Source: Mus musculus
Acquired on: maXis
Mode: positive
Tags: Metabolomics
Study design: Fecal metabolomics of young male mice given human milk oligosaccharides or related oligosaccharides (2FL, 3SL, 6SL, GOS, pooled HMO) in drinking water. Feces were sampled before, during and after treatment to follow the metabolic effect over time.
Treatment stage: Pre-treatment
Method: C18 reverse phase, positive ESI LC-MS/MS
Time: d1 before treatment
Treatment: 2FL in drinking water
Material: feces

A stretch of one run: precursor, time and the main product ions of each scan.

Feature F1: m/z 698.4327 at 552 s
peak_mz = 115.072,117.086,133.081,144.073,177.106,364.200,389.196,405.233,447.274,476.275,638.736,643.404,651.725,665.412,695.412,695.747,696.070,698.433
intensity = 1.8,2.1,2.9,2.3,2.7,1.7,1.9,2.5,2.3,2.0,2.8,2.3,1.8,2.0,3.2,3.3,2.5,100.0

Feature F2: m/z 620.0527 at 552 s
peak_mz = 117.085,175.125,289.938,291.928,331.197,331.940,389.235,393.961,415.957,447.274,475.978,477.979,483.786,505.322,539.985,558.000,573.341,620.052
intensity = 2.9,3.2,2.6,2.5,2.6,3.2,3.7,3.3,2.6,4.5,4.6,7.4,3.2,3.1,18.4,4.4,3.3,100.0

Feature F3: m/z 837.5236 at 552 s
peak_mz = 117.086,175.127,186.119,233.167,389.236,433.224,447.280,505.314,563.351,723.417,790.813,791.152,791.823,801.514,808.519,835.174,835.514,837.524
intensity = 1.7,1.6,2.1,1.7,1.6,1.5,2.0,2.3,1.7,2.3,4.0,3.0,1.9,1.5,1.5,1.4,2.2,100.0

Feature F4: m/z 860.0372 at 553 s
peak_mz = 99.077,103.036,115.071,117.089,186.114,291.203,419.208,505.317,651.367,791.483,791.829,805.492,805.821,806.154,832.033,857.531,858.530,860.038
intensity = 2.2,2.0,1.9,1.8,3.3,1.8,2.2,1.9,1.8,1.9,1.6,2.0,2.0,1.9,2.9,2.1,4.1,100.0

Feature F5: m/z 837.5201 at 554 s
peak_mz = 99.076,157.097,375.186,389.237,433.222,447.273,491.264,496.302,554.365,563.357,790.816,791.154,791.487,802.002,808.522,835.171,835.857,837.522
intensity = 1.6,1.3,1.5,1.8,2.1,1.4,1.7,1.2,1.4,1.6,2.1,2.2,1.3,1.2,2.7,1.7,1.5,100.0

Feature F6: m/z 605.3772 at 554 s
peak_mz = 115.068,117.086,133.081,186.117,255.150,319.160,345.187,371.221,374.712,389.235,436.242,447.274,448.273,505.315,506.322,537.306,563.350,605.375
intensity = 2.4,2.6,3.1,2.3,2.6,2.9,2.4,2.4,3.6,5.2,2.4,4.2,2.6,4.5,3.5,2.6,3.6,100.0

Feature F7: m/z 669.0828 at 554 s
peak_mz = 115.070,157.115,191.118,255.144,360.180,389.225,396.224,405.235,407.176,447.274,463.269,534.309,644.407,644.733,666.053,666.393,667.376,669.080
intensity = 3.7,2.8,2.3,3.3,2.2,2.4,2.5,2.4,2.2,3.1,2.7,2.2,2.2,2.7,4.0,3.9,3.3,100.0

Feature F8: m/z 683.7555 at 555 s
peak_mz = 115.071,117.087,144.072,389.235,390.233,437.226,440.254,491.293,505.305,507.296,527.301,563.358,585.336,628.735,680.735,681.063,681.410,683.756
intensity = 1.9,2.0,1.8,1.9,1.4,1.5,1.5,1.4,1.3,1.4,1.3,1.5,1.6,1.6,2.2,2.7,1.9,100.0

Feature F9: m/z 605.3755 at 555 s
peak_mz = 108.081,117.086,313.184,345.197,363.189,390.235,432.252,433.228,447.235,447.274,487.301,490.787,505.316,537.299,547.832,551.322,603.386,605.374
intensity = 2.3,5.1,2.5,2.4,2.4,2.4,3.5,2.5,3.0,8.2,2.7,2.5,4.2,2.4,2.4,2.4,2.3,100.0

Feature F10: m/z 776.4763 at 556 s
peak_mz = 99.078,117.085,175.126,186.114,381.203,389.239,433.257,447.279,462.772,505.309,535.342,607.384,639.362,665.413,717.111,722.445,727.429,776.474
intensity = 2.8,2.8,3.2,2.8,2.7,6.4,3.6,3.1,2.8,4.8,2.6,2.6,2.9,3.3,3.1,2.8,2.5,100.0

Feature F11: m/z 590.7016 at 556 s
peak_mz = 117.083,166.085,255.147,313.187,331.161,331.194,377.206,389.232,435.240,447.275,468.279,493.289,505.319,563.356,587.855,588.110,588.349,590.700
intensity = 3.3,2.7,3.6,2.5,2.4,2.4,2.9,4.6,2.9,3.9,5.2,2.5,3.9,3.3,5.3,4.5,8.4,100.0

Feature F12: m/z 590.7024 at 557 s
peak_mz = 108.086,117.084,186.118,331.199,351.202,389.238,391.206,410.248,447.276,449.264,503.306,505.316,570.692,587.856,588.106,588.611,589.008,590.702
intensity = 4.1,3.7,2.5,3.2,2.9,4.2,3.5,4.4,5.5,3.2,2.5,6.2,2.7,3.1,2.9,3.0,2.6,100.0

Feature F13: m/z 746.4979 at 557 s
peak_mz = 117.087,157.118,175.126,233.167,313.186,331.196,371.228,389.237,390.240,447.275,448.279,505.315,506.317,563.354,621.396,622.398,679.431,737.470
intensity = 92.2,27.4,42.0,26.4,31.3,46.1,26.8,66.3,24.4,92.0,25.9,82.7,27.6,100.0,79.0,24.1,68.0,29.0

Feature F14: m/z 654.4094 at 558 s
peak_mz = 87.043,99.076,177.104,361.205,389.245,447.278,449.251,454.256,493.286,521.313,523.280,563.345,579.350,635.381,651.388,651.721,652.048,654.408
intensity = 1.8,2.5,2.1,2.0,2.2,2.2,1.7,2.2,1.7,1.8,2.2,1.9,1.9,1.9,2.1,5.4,3.8,100.0

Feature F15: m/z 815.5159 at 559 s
peak_mz = 115.072,117.088,186.117,188.098,215.137,233.168,331.162,447.278,593.377,651.420,738.448,747.100,760.462,761.469,761.803,786.504,795.491,815.516
intensity = 2.2,1.9,1.7,1.5,1.5,1.7,1.9,1.6,1.8,2.2,1.7,1.6,1.8,3.7,2.0,2.9,2.3,100.0

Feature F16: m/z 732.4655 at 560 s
peak_mz = 115.075,117.088,133.084,166.086,177.111,188.098,202.110,388.234,410.238,432.257,579.355,609.360,683.764,729.433,729.773,729.994,730.107,732.463
intensity = 1.7,3.8,2.3,1.7,1.9,2.7,1.8,1.6,1.6,1.5,2.1,2.0,2.1,1.9,3.5,1.8,1.8,100.0

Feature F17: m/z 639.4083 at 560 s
peak_mz = 117.088,133.081,175.126,347.197,363.189,366.219,381.222,419.248,447.282,449.253,548.344,579.356,623.390,635.891,636.130,636.721,637.396,639.407
intensity = 5.0,2.2,2.3,2.1,2.2,2.1,3.8,2.0,2.7,2.0,2.7,2.1,2.2,3.2,2.8,4.8,2.1,100.0

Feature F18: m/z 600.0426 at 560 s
peak_mz = 115.072,177.109,201.104,255.149,313.193,331.206,377.202,389.238,419.213,424.255,491.301,505.326,535.350,563.371,580.707,581.034,593.330,600.042
intensity = 3.4,3.0,3.4,3.5,3.8,3.3,2.9,5.4,3.8,3.5,2.9,5.1,3.7,4.9,2.9,3.3,3.6,100.0

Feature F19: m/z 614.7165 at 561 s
peak_mz = 133.087,175.128,347.162,367.219,380.226,389.241,405.235,432.255,446.269,447.283,475.288,475.793,483.283,504.313,534.821,595.392,595.724,614.717
intensity = 4.4,4.2,3.9,3.7,4.1,10.1,4.3,4.0,4.1,4.6,4.0,4.9,4.0,4.2,3.7,3.7,7.8,100.0

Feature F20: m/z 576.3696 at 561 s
peak_mz = 115.071,117.088,175.127,255.153,347.195,371.230,372.226,373.243,388.237,388.727,389.244,402.735,431.243,433.232,447.278,448.277,475.803,576.370
intensity = 9.4,15.7,11.1,10.2,10.4,13.9,9.2,9.3,8.7,11.4,18.3,10.5,9.3,11.6,15.2,9.5,10.0,100.0

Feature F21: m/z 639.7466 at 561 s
peak_mz = 117.088,175.133,177.112,305.151,363.191,389.244,396.236,419.252,447.287,454.274,505.323,511.330,563.364,624.384,624.642,637.163,638.040,639.745
intensity = 2.4,2.2,2.0,2.1,1.9,2.2,2.2,2.0,2.3,1.8,2.6,1.9,2.9,2.5,2.0,2.8,1.8,100.0

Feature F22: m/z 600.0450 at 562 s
peak_mz = 103.040,117.088,175.131,331.196,361.176,380.240,387.909,389.244,447.274,453.781,505.327,535.301,580.710,581.037,581.392,595.066,598.368,600.044
intensity = 5.8,5.6,5.5,4.1,6.6,4.3,4.7,8.0,5.9,5.4,4.2,6.3,5.0,4.7,4.4,4.1,3.9,100.0

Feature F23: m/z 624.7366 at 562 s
peak_mz = 117.089,157.120,177.113,377.211,393.963,415.962,433.263,435.251,475.988,477.979,505.330,539.994,558.006,595.369,622.018,622.381,623.021,624.735
intensity = 5.3,3.3,2.8,3.4,2.8,3.3,2.8,2.7,3.9,3.2,2.7,12.2,3.6,3.2,84.6,4.5,17.3,100.0

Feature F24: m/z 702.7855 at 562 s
peak_mz = 117.088,133.081,319.163,363.195,367.212,393.204,418.230,447.281,491.295,595.350,653.392,654.084,654.417,700.094,700.428,700.765,701.101,702.783
intensity = 2.8,3.6,2.2,2.9,3.0,2.7,2.3,2.1,2.3,2.8,2.1,2.7,3.4,3.7,3.0,3.9,3.1,100.0

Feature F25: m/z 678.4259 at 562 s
peak_mz = 133.085,239.132,253.159,389.239,433.244,447.289,503.309,505.321,563.342,621.392,624.734,654.083,654.418,654.754,655.094,658.767,676.386,678.427
intensity = 4.9,3.5,3.3,3.2,4.0,3.4,3.9,3.8,4.2,3.5,4.2,6.1,6.9,4.2,5.1,4.1,3.5,100.0

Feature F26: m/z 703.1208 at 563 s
peak_mz = 99.078,108.083,133.085,395.247,417.258,425.254,435.242,505.309,648.095,653.394,654.082,654.409,656.394,695.441,700.101,700.432,700.769,703.121
intensity = 1.6,1.5,2.9,1.4,1.7,1.7,1.5,1.2,1.2,1.7,1.9,1.2,1.2,1.4,2.1,2.4,1.3,100.0

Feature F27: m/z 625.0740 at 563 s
peak_mz = 115.072,117.089,133.084,305.148,375.229,413.969,447.292,449.269,477.983,519.316,539.998,541.000,558.014,565.345,622.021,623.023,623.371,625.074
intensity = 2.8,2.9,2.8,2.6,2.7,2.7,3.1,2.3,2.6,2.3,3.4,3.1,2.6,2.5,25.1,10.9,2.4,100.0

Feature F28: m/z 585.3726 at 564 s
peak_mz = 87.039,133.081,175.127,313.198,371.234,375.195,389.207,389.244,433.238,446.777,497.318,547.324,563.369,566.037,566.697,582.893,583.866,585.373
intensity = 5.6,5.6,5.3,10.7,4.4,4.8,4.5,8.1,6.4,5.1,4.8,4.6,9.9,5.9,5.2,6.7,5.7,100.0

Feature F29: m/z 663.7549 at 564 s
peak_mz = 99.078,103.038,115.074,117.089,175.129,389.250,411.237,447.283,504.322,505.323,556.338,639.411,639.745,640.084,640.414,644.440,661.159,663.755
intensity = 3.4,4.6,5.6,4.2,5.4,3.5,3.8,5.2,4.1,5.5,3.7,9.5,7.5,7.9,4.2,3.6,4.4,100.0

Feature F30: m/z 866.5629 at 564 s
peak_mz = 117.087,186.119,233.167,375.196,389.244,405.234,433.231,447.288,505.329,563.367,810.183,810.523,810.852,831.556,837.560,841.893,864.222,866.563
intensity = 2.0,2.0,2.1,1.9,3.0,2.0,1.9,2.9,2.5,3.1,3.6,5.0,2.3,2.0,2.3,1.9,2.0,100.0

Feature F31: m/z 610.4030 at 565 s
peak_mz = 87.042,108.085,117.091,133.084,157.121,175.132,331.204,389.248,433.268,439.271,446.278,447.293,449.268,493.294,563.366,584.377,607.386,610.400
intensity = 2.2,6.3,2.5,2.7,2.5,2.6,2.4,5.3,2.3,2.3,2.3,2.3,2.2,2.3,3.4,2.8,3.1,100.0

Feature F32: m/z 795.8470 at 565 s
peak_mz = 117.090,175.131,313.190,375.232,389.250,433.273,447.289,505.330,564.375,607.399,621.411,665.440,741.806,742.141,757.515,793.518,794.023,795.847
intensity = 4.8,5.5,5.2,5.8,6.2,4.6,6.7,6.2,3.9,4.1,5.9,4.0,5.0,5.9,4.9,15.9,11.9,100.0

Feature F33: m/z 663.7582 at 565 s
peak_mz = 117.089,177.113,322.195,389.245,411.245,432.259,447.289,505.339,563.375,639.414,639.751,640.087,644.082,660.911,661.169,661.426,661.676,663.757
intensity = 8.6,6.2,4.7,5.2,4.8,4.8,8.1,4.7,5.1,7.8,8.2,4.9,4.8,8.9,7.7,5.4,6.6,100.0

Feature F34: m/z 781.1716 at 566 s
peak_mz = 99.078,115.074,117.091,133.086,157.104,157.121,175.132,403.247,447.285,505.329,563.370,593.377,621.411,726.793,778.488,778.814,779.532,781.171
intensity = 2.1,4.3,3.8,2.7,2.1,2.0,2.4,2.0,2.7,5.3,2.6,2.4,3.7,2.0,2.0,2.2,2.7,100.0

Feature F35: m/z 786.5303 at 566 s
peak_mz = 115.073,117.090,175.130,233.170,313.196,331.201,389.248,447.289,505.327,563.366,621.407,622.408,679.456,737.490,766.161,766.499,766.825,786.531
intensity = 1.2,2.5,1.2,1.1,0.9,1.0,1.3,2.6,1.8,2.4,1.2,1.4,1.5,0.9,0.9,1.0,1.0,100.0

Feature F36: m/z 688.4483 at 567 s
peak_mz = 99.078,115.074,117.092,133.084,175.132,188.104,233.169,361.214,388.240,391.226,393.199,417.258,425.250,503.321,672.172,685.439,685.760,688.448
intensity = 1.2,1.2,1.4,2.0,1.3,1.1,1.2,1.3,1.2,1.4,1.3,1.3,1.2,1.7,1.2,1.6,1.4,100.0

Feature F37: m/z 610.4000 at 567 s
peak_mz = 115.072,117.089,133.080,313.193,331.205,351.218,381.227,389.248,391.224,410.250,445.273,447.290,497.313,505.327,555.860,563.372,607.385,610.400
intensity = 2.2,2.7,1.6,1.6,2.9,2.1,2.1,2.2,2.4,2.2,1.7,2.7,1.5,3.5,1.8,2.0,1.6,100.0

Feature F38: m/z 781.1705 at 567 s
peak_mz = 117.090,144.080,175.132,177.110,186.120,233.173,389.246,447.286,503.320,505.328,506.328,563.372,621.415,622.414,679.452,726.797,737.487,781.171
intensity = 5.5,3.5,3.3,2.8,2.7,3.1,7.0,6.9,2.8,8.4,2.9,5.7,3.2,2.9,5.4,2.7,4.3,100.0

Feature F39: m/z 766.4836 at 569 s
peak_mz = 87.041,99.078,108.082,117.088,133.082,157.118,175.128,393.201,418.737,463.277,468.285,585.367,709.451,712.103,712.448,719.770,722.458,766.485
intensity = 1.8,3.1,2.8,4.7,2.2,1.9,3.4,1.9,1.6,1.8,2.0,1.6,1.9,1.7,4.0,2.3,2.5,100.0

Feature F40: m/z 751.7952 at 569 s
peak_mz = 87.039,133.080,177.103,439.250,468.279,491.778,534.314,535.318,541.316,549.329,623.366,651.402,692.101,697.415,698.091,748.776,749.105,751.795
intensity = 1.7,1.7,1.8,1.6,1.5,1.4,1.8,1.5,1.9,1.7,1.6,1.5,1.5,1.5,1.8,1.4,1.3,100.0

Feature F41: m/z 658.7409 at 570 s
peak_mz = 117.086,133.081,175.127,333.176,359.205,361.205,389.238,417.249,432.234,463.266,563.347,593.352,595.345,656.052,656.395,656.723,657.092,658.740
intensity = 4.8,3.7,3.1,1.5,1.5,2.2,1.4,1.7,1.7,1.5,1.6,1.5,2.0,3.1,1.6,1.8,1.6,100.0

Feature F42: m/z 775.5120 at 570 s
peak_mz = 115.070,117.085,175.126,186.115,233.164,331.198,389.233,447.273,505.312,506.315,563.350,564.355,621.393,679.430,680.435,737.466,751.457,751.793
intensity = 31.2,67.4,40.3,32.9,34.6,44.4,90.2,100.0,77.6,29.9,89.7,31.7,62.9,37.8,36.7,31.8,46.4,35.1

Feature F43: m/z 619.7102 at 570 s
peak_mz = 117.085,361.171,389.230,393.955,395.222,415.955,455.966,475.979,477.247,477.971,539.982,557.992,563.351,595.361,595.702,601.044,617.122,619.710
intensity = 7.0,3.5,6.4,4.6,3.8,4.9,4.3,5.6,3.7,7.6,15.4,8.5,3.6,5.3,3.6,3.5,5.3,100.0

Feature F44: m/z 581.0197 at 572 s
peak_mz = 99.073,108.079,115.069,117.081,301.118,308.174,361.192,362.202,366.208,389.228,390.231,403.231,447.264,478.277,505.301,563.342,579.316,581.019
intensity = 1.8,2.2,2.0,2.2,3.8,2.1,2.1,1.7,1.7,4.4,1.7,1.8,3.9,2.3,3.4,3.3,4.0,100.0

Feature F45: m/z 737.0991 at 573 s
peak_mz = 99.074,117.083,175.117,305.132,447.259,477.260,490.276,512.788,534.306,563.333,621.858,653.355,665.383,682.725,690.383,697.390,734.069,737.099
intensity = 1.5,1.6,1.4,1.2,1.2,1.3,1.5,1.4,1.3,1.3,1.2,1.5,1.5,1.9,1.3,1.2,1.7,100.0

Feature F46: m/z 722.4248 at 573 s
peak_mz = 115.066,117.082,151.074,177.100,319.148,377.186,395.216,425.235,447.249,609.334,623.345,673.384,673.730,674.059,719.400,720.063,720.680,722.425
intensity = 1.7,2.0,1.4,1.8,1.5,1.4,1.3,1.6,1.5,1.4,1.8,1.6,2.0,1.5,1.5,1.4,1.4,100.0

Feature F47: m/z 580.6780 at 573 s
peak_mz = 117.084,175.123,371.211,389.182,389.225,395.226,405.215,447.219,447.261,477.267,478.262,487.281,505.293,511.800,563.339,577.074,580.679
intensity = 2.2,2.8,2.3,2.4,7.2,2.2,2.1,2.0,6.2,2.5,2.0,1.9,3.7,2.5,2.4,2.0,100.0

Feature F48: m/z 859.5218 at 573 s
peak_mz = 117.085,157.111,186.110,233.157,448.268,535.312,593.349,651.381,709.414,737.448,800.123,800.472,801.112,814.801,815.144,815.472,816.162,859.522
intensity = 2.3,2.3,2.0,1.5,1.8,1.7,1.8,2.0,2.5,1.7,1.6,3.3,2.2,3.1,3.0,3.0,1.5,100.0

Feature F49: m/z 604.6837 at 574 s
peak_mz = 115.067,157.113,175.119,215.110,255.138,259.095,375.211,389.224,433.234,447.256,451.208,460.248,461.261,467.252,580.678,585.356,602.598,604.682
intensity = 5.7,3.8,6.3,3.6,3.5,3.7,3.5,7.6,5.0,3.9,3.5,4.0,3.5,4.3,6.1,4.6,3.9,100.0

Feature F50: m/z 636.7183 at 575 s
peak_mz = 117.083,175.118,313.175,319.148,345.184,377.189,380.216,389.224,403.220,432.236,435.219,439.242,447.259,461.251,505.289,634.033,634.366,634.698
intensity = 72.8,57.4,50.2,69.1,63.4,57.2,50.2,90.6,72.4,59.6,67.1,53.4,100.0,91.4,61.7,66.9,79.4,52.9

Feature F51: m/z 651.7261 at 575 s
peak_mz = 99.074,117.082,313.174,367.194,371.215,389.220,396.210,396.711,409.237,421.211,447.258,454.247,454.746,505.298,563.329,629.369,629.702,648.382
intensity = 39.1,77.4,36.7,35.5,48.5,71.3,39.6,35.9,40.0,47.9,51.5,42.0,39.6,40.7,47.9,51.1,100.0,36.4

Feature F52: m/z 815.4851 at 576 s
peak_mz = 99.072,115.065,117.081,157.108,175.117,177.100,186.109,389.213,447.253,505.287,506.293,563.328,621.364,679.398,737.437,760.769,800.447,815.486
intensity = 1.2,0.8,1.3,0.7,1.5,1.0,1.1,1.0,2.5,1.5,0.7,1.6,1.9,1.3,0.8,0.7,0.7,100.0

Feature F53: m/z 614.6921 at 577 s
peak_mz = 87.036,117.080,175.118,361.186,388.213,389.220,391.192,447.251,449.233,463.254,505.290,507.265,518.295,521.279,549.319,563.325,603.365,614.689
intensity = 1.8,5.4,1.8,1.8,1.8,1.9,3.0,4.0,3.5,2.5,3.7,2.0,1.8,2.9,2.3,3.0,1.9,100.0

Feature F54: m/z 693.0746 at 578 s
peak_mz = 117.080,133.076,157.109,191.113,375.203,388.209,391.197,419.230,432.234,477.270,533.305,535.299,673.654,690.057,690.394,690.721,690.920,693.075
intensity = 1.7,2.0,1.0,1.2,1.0,1.1,1.2,1.4,1.3,1.0,1.0,1.4,1.0,1.1,1.2,1.2,1.0,100.0

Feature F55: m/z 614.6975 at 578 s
peak_mz = 108.076,117.081,175.119,186.109,289.137,313.173,389.223,405.216,417.230,417.730,447.257,463.249,561.329,563.334,566.316,570.311,579.330,614.696
intensity = 1.3,2.9,1.9,1.5,1.5,1.7,3.3,2.2,1.4,1.3,4.0,1.3,1.5,2.0,1.5,1.4,1.6,100.0

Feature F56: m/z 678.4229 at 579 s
peak_mz = 87.041,89.055,115.071,117.087,133.078,177.103,233.167,361.202,389.237,477.281,593.370,629.730,675.404,675.652,675.905,676.154,676.404,678.422
intensity = 2.9,2.0,1.9,2.7,2.2,1.8,1.9,2.3,2.2,2.4,1.7,1.9,2.5,5.6,4.8,3.6,2.5,100.0

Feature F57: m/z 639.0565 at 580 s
peak_mz = 115.071,117.087,361.202,371.228,389.230,432.250,438.270,447.275,453.259,461.773,491.280,505.313,563.357,614.709,615.046,615.386,637.150,639.056
intensity = 2.9,2.6,2.5,2.5,3.6,2.4,2.6,3.5,3.1,2.4,2.4,2.9,3.0,5.2,6.0,4.0,3.2,100.0

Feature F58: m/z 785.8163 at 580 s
peak_mz = 117.085,133.079,175.124,404.725,411.222,461.261,477.274,607.357,672.391,683.380,707.768,726.447,731.440,731.772,739.107,741.468,742.125,785.817
intensity = 4.3,3.5,2.8,2.4,3.1,2.7,2.4,3.4,2.5,2.6,2.5,3.5,3.4,3.8,2.7,3.9,2.8,100.0

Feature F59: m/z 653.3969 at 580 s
peak_mz = 87.041,313.181,359.195,366.222,389.231,409.250,410.239,417.238,419.246,446.271,447.270,463.257,477.274,503.294,629.731,637.387,651.404,653.396
intensity = 4.5,6.6,4.8,4.7,7.1,5.0,5.2,4.7,4.9,10.1,5.5,4.3,5.2,4.8,7.3,4.3,5.1,100.0

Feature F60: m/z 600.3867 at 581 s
peak_mz = 99.078,108.084,117.089,157.117,233.170,313.190,331.199,347.193,371.229,389.243,405.237,447.279,453.285,505.320,563.359,569.353,593.372,600.386
intensity = 1.6,1.9,2.3,2.1,1.9,1.6,1.9,2.3,1.8,2.5,1.6,2.3,1.5,3.2,1.9,1.5,1.7,100.0

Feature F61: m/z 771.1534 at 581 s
peak_mz = 133.082,177.108,411.235,475.284,511.310,512.312,527.309,548.850,563.358,678.111,716.777,717.112,717.437,722.460,727.469,769.003,769.507,771.155
intensity = 1.4,2.0,1.9,1.8,1.5,1.5,1.4,1.4,1.9,1.5,1.7,2.1,1.3,1.6,1.5,1.4,2.0,100.0

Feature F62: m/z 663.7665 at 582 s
peak_mz = 99.078,117.088,133.083,157.122,175.131,377.211,389.243,419.258,424.261,424.764,433.268,447.286,460.277,479.272,490.308,505.330,621.408,663.766
intensity = 1.2,2.2,1.4,1.2,1.8,1.6,2.0,1.4,1.4,1.2,1.7,1.6,1.2,1.2,1.3,1.7,1.6,100.0

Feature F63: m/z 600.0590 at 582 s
peak_mz = 108.084,117.089,175.130,255.159,313.700,331.208,347.208,361.215,389.250,429.278,433.268,447.285,448.285,482.312,505.332,535.336,563.369,600.059
intensity = 1.7,5.3,1.6,1.3,1.4,2.1,1.7,1.6,1.9,1.5,1.3,2.9,1.4,1.4,1.8,1.3,2.0,100.0

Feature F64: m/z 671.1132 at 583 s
peak_mz = 117.089,133.084,175.131,177.111,186.120,313.195,380.245,389.246,396.235,425.253,447.284,454.275,483.295,505.324,512.315,648.751,649.091,668.421
intensity = 74.9,53.5,61.2,47.2,72.6,52.9,66.4,100.0,84.2,54.6,77.4,78.4,52.1,68.7,51.2,50.0,84.0,57.8

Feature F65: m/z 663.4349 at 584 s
peak_mz = 115.072,186.122,374.225,389.246,403.241,410.252,429.276,431.271,447.290,461.284,489.306,490.298,505.328,519.322,563.368,621.409,660.911,663.434
intensity = 0.9,1.0,0.9,2.2,1.1,1.0,0.9,0.9,2.2,1.1,1.1,1.2,1.6,1.1,1.2,2.1,1.0,100.0

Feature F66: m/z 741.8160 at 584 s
peak_mz = 117.089,133.083,157.120,177.112,359.217,418.245,432.257,447.268,461.279,512.314,534.331,623.387,651.418,692.779,693.120,693.449,739.129,741.817
intensity = 1.2,1.8,1.3,1.1,1.1,1.1,1.3,1.3,1.9,1.3,1.2,1.1,1.3,1.4,1.2,1.1,1.3,100.0

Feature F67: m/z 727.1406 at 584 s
peak_mz = 87.043,117.089,133.085,151.082,333.182,361.214,366.225,419.258,477.294,541.344,678.114,678.441,678.772,708.120,724.120,724.464,725.465,727.142
intensity = 1.5,1.6,1.1,1.3,1.3,1.1,1.2,1.4,1.3,1.3,2.2,2.3,2.0,1.1,2.0,1.5,1.3,100.0

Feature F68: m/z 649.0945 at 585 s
peak_mz = 115.073,117.090,133.084,175.132,233.171,371.231,389.245,435.252,447.283,468.793,493.293,505.329,563.375,565.343,593.374,620.414,621.409,649.093
intensity = 1.5,1.4,1.8,1.3,1.3,1.6,2.7,1.3,2.9,1.4,1.3,1.4,2.2,1.5,1.5,1.3,1.3,100.0

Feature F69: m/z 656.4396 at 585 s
peak_mz = 117.090,319.171,351.220,375.227,377.211,380.240,389.246,403.244,403.747,432.264,438.282,439.273,447.286,461.282,461.789,505.331,621.410,653.414
intensity = 64.6,51.9,51.6,49.3,47.7,58.2,100.0,54.1,65.2,74.4,52.0,47.7,70.2,54.1,48.0,54.1,60.3,52.9

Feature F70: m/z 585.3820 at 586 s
peak_mz = 117.087,343.214,372.234,375.225,380.244,389.240,433.277,447.284,487.323,491.320,504.300,505.325,545.367,549.348,563.365,580.803,583.869,585.383
intensity = 2.1,1.4,1.7,1.8,1.7,2.8,2.3,3.8,1.6,1.7,1.5,1.8,1.7,1.5,2.6,2.4,1.5,100.0

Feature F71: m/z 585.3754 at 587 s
peak_mz = 117.089,161.113,284.817,313.186,351.206,371.227,373.234,375.225,380.224,389.240,402.246,433.263,447.279,487.312,489.299,547.335,583.849,585.376
intensity = 2.5,2.2,1.6,2.0,1.7,1.7,1.7,2.2,1.7,1.9,1.8,1.7,1.8,2.4,2.1,2.0,2.1,100.0

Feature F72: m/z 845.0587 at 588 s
peak_mz = 117.089,157.117,175.126,186.118,215.134,389.241,447.280,505.321,563.358,621.396,622.405,679.440,790.161,790.502,790.837,795.528,843.549,845.059
intensity = 1.8,1.2,1.2,1.8,1.2,1.7,3.2,1.9,2.0,1.5,1.2,1.2,4.2,3.6,1.9,1.4,2.8,100.0

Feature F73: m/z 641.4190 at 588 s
peak_mz = 117.088,175.128,333.180,351.210,352.201,371.232,380.235,381.226,389.239,391.217,409.255,410.246,439.265,439.763,447.280,449.259,467.295,505.321
intensity = 52.2,58.9,48.1,44.0,42.8,41.9,53.8,40.1,100.0,66.7,53.7,65.8,61.2,39.6,67.0,58.5,39.0,68.1

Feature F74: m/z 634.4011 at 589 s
peak_mz = 108.080,115.070,117.086,157.116,233.164,331.197,371.225,380.230,389.238,391.213,447.275,463.269,505.317,561.341,621.397,631.635,632.143,634.401
intensity = 1.2,1.8,1.9,1.2,1.5,1.4,1.7,1.9,1.7,1.5,3.1,1.3,2.4,1.3,1.9,1.7,1.5,100.0
